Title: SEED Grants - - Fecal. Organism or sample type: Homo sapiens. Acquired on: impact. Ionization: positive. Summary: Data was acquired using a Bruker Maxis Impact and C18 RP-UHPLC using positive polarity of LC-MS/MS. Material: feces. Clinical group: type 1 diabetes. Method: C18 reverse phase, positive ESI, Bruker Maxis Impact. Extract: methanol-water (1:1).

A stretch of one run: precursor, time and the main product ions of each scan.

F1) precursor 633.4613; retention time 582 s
STRONG (>40%)	633.4566
MEDIUM (10-40%)	211.1006,226.9574,630.4661,631.4341,631.4604
WEAK (<10%)	90.9789,158.9707,209.0865,212.1068,330.2640,347.1564,349.1744,375.1925,375.2237,377.2024,377.2400,429.3126,445.3567,446.3625,463.3632,629.5065,630.5679

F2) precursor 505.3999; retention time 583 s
STRONG (>40%)	505.3988
MEDIUM (10-40%)	503.3795
WEAK (<10%)	184.8956,220.1762,502.3966,503.3320

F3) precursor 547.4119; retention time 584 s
STRONG (>40%)	547.4108
MEDIUM (10-40%)	545.3927
WEAK (<10%)	142.9419,158.9709,233.1208,235.1423,240.9198,261.1526,263.1362,263.1692,265.1487,275.1340,289.1522,289.1868,337.1130,338.1234,532.5052,544.4053,545.5473,545.8999

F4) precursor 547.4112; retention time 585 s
STRONG (>40%)	547.4102
MEDIUM (10-40%)	545.4194
WEAK (<10%)	142.9397,233.1192,235.1392,261.1511,261.2063,262.1524,263.1385,265.1045,265.1497,275.1282,289.1861,337.1118,544.4220,545.3272,545.5511,545.9022

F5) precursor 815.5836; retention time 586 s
STRONG (>40%)	815.5825
WEAK (<10%)	157.1103,175.1383,186.1283,244.1735,365.1506,389.2566,447.3060,473.3746,505.3477,505.3985,563.3833,621.4387,634.5885,679.4736,737.5182,786.5585,812.5504,812.5994,812.6486,813.5991,813.9843

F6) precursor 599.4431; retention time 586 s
STRONG (>40%)	317.1808,599.4440
MEDIUM (10-40%)	318.1835,319.1975,597.4294,597.4820
WEAK (<10%)	315.1650,316.1721,324.2082,343.1951,345.2122,347.2252,596.4396,596.9373

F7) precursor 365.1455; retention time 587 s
STRONG (>40%)	365.1463
MEDIUM (10-40%)	90.9785
WEAK (<10%)	105.0363,158.9689,163.0765,226.9566,243.1038,363.2231,363.3853

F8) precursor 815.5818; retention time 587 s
STRONG (>40%)	815.5821
WEAK (<10%)	117.0936,157.1083,175.1382,186.1290,233.1837,389.2617,447.3049,505.3466,505.3983,563.3889,621.4325,679.4802,795.5489,812.5706,813.6052

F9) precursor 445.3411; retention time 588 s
STRONG (>40%)	443.3459
MEDIUM (10-40%)	445.3433
WEAK (<10%)	179.0733,389.1745

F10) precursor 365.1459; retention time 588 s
STRONG (>40%)	365.1459
MEDIUM (10-40%)	90.9791
WEAK (<10%)	105.0358,158.9691,163.0839,184.8945,226.9608,243.1044,363.2232

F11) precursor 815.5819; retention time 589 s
STRONG (>40%)	815.5824
WEAK (<10%)	117.0950,186.1298,389.2604,447.3061,505.3476,563.3908,621.4341,679.4784,737.5217,813.6161

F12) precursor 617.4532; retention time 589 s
STRONG (>40%)	617.4538
MEDIUM (10-40%)	333.1763,615.4384
WEAK (<10%)	164.9243,331.1596,332.1654,334.1781,335.1877,361.2073,478.0016,540.0194,614.4538,615.9406

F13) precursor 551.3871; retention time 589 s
STRONG (>40%)	551.3860
MEDIUM (10-40%)	142.9420,549.4287
WEAK (<10%)	144.9378,170.1573,263.1597,265.1488,338.1170,389.2551,415.3227,548.4172,548.4825

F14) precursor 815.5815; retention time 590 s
STRONG (>40%)	815.5825
WEAK (<10%)	117.0943,389.2606,447.3056,505.3432,563.3899,621.4350,679.4764,737.5218,795.5628,813.6034

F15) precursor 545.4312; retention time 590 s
STRONG (>40%)	261.1533,545.4305
MEDIUM (10-40%)	262.1564

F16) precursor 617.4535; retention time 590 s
STRONG (>40%)	617.4544
MEDIUM (10-40%)	615.4398
WEAK (<10%)	331.1600,332.1627,333.1761,334.1804,335.1906,345.2180,359.1931,361.2098,478.0023,540.0201,614.4291,614.7628,615.9402

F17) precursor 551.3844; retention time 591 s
STRONG (>40%)	551.3850
MEDIUM (10-40%)	142.9421
WEAK (<10%)	95.0877,144.9389,170.1602,261.1599,263.1628,299.1767,447.3008,511.2924,532.4942,548.4141,548.4872,549.3217,549.3676,549.4309,549.5000

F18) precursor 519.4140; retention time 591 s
STRONG (>40%)	235.1373,519.4145
MEDIUM (10-40%)	236.1393,517.3962
WEAK (<10%)	219.1054,233.1211,261.1540,516.3890

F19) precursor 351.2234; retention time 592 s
STRONG (>40%)	351.2221
MEDIUM (10-40%)	349.2076
WEAK (<10%)	216.9293,333.2108

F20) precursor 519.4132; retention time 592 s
STRONG (>40%)	235.1363,519.4157
MEDIUM (10-40%)	517.3970
WEAK (<10%)	233.1213,236.1394,261.1520,516.3899

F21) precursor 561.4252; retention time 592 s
STRONG (>40%)	561.4257
MEDIUM (10-40%)	559.4120
WEAK (<10%)	123.0425,218.9251,240.9265,249.1183,264.2801,275.1311,277.1482,282.2881,301.1864,302.1894,303.1638,303.2001,305.1821,491.3804,492.3885,545.5584,546.5492,558.4384,558.5223,559.4832,559.9108

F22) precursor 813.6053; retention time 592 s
STRONG (>40%)	117.0932,175.1369,186.1287,389.2609,447.3044,505.3494,563.3885,621.4305,679.4737,737.5174,795.5630,811.6187
MEDIUM (10-40%)	99.0840,157.1059,157.1261,233.1813,244.1733,331.2201,371.2491,448.3043,506.3531,564.3891,622.4353,634.5916,652.6040,680.4787,738.5217,810.5442,811.0361

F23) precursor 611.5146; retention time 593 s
STRONG (>40%)	611.5129
MEDIUM (10-40%)	331.1598,608.4606,608.5111,609.4211,609.4742,609.5128
WEAK (<10%)	95.0870,149.0981,164.9247,183.1046,195.1053,267.1674,293.1825,301.2218,315.1526,317.1765,329.1444,331.1954,331.2701,333.1792,355.2032,459.3584,545.4321,577.4531

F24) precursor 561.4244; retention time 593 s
STRONG (>40%)	561.4254
WEAK (<10%)	81.0712,123.0424,147.0462,158.9653,218.9236,249.1147,275.1324,275.1671,276.1375,277.1457,279.1645,282.2845,301.1847,302.1879,303.1639,303.1988,304.2095,305.1765,515.5380,558.4328,559.4133

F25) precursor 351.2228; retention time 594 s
STRONG (>40%)	351.2234
MEDIUM (10-40%)	349.2021
WEAK (<10%)	333.2053

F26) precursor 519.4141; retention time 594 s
STRONG (>40%)	235.1363,519.4161
MEDIUM (10-40%)	236.1402,517.3918
WEAK (<10%)	516.3851

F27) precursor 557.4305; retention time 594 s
STRONG (>40%)	301.1845,557.4297
MEDIUM (10-40%)	273.1522,299.1704,302.1889,555.4185,555.4709
WEAK (<10%)	226.9545,275.1308,275.1714,303.2013

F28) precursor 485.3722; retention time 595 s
STRONG (>40%)	201.0937,485.3711
MEDIUM (10-40%)	202.0970

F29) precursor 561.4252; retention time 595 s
STRONG (>40%)	561.4261
WEAK (<10%)	90.9787,123.0445,158.9675,226.9594,240.9208,249.1121,274.1569,275.1318,275.1689,277.1505,279.1617,282.2891,301.1855,302.1866,303.1610,303.2015,558.4328,559.4111,559.4857

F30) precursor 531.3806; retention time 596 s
STRONG (>40%)	531.3817
MEDIUM (10-40%)	529.3963
WEAK (<10%)	158.9693,217.0902,223.1379,226.9563,231.1034,233.0893,233.1224,234.1247,249.1512,250.1569,261.1513,263.1701,275.1702,277.1806,375.2928,516.5272,528.4216
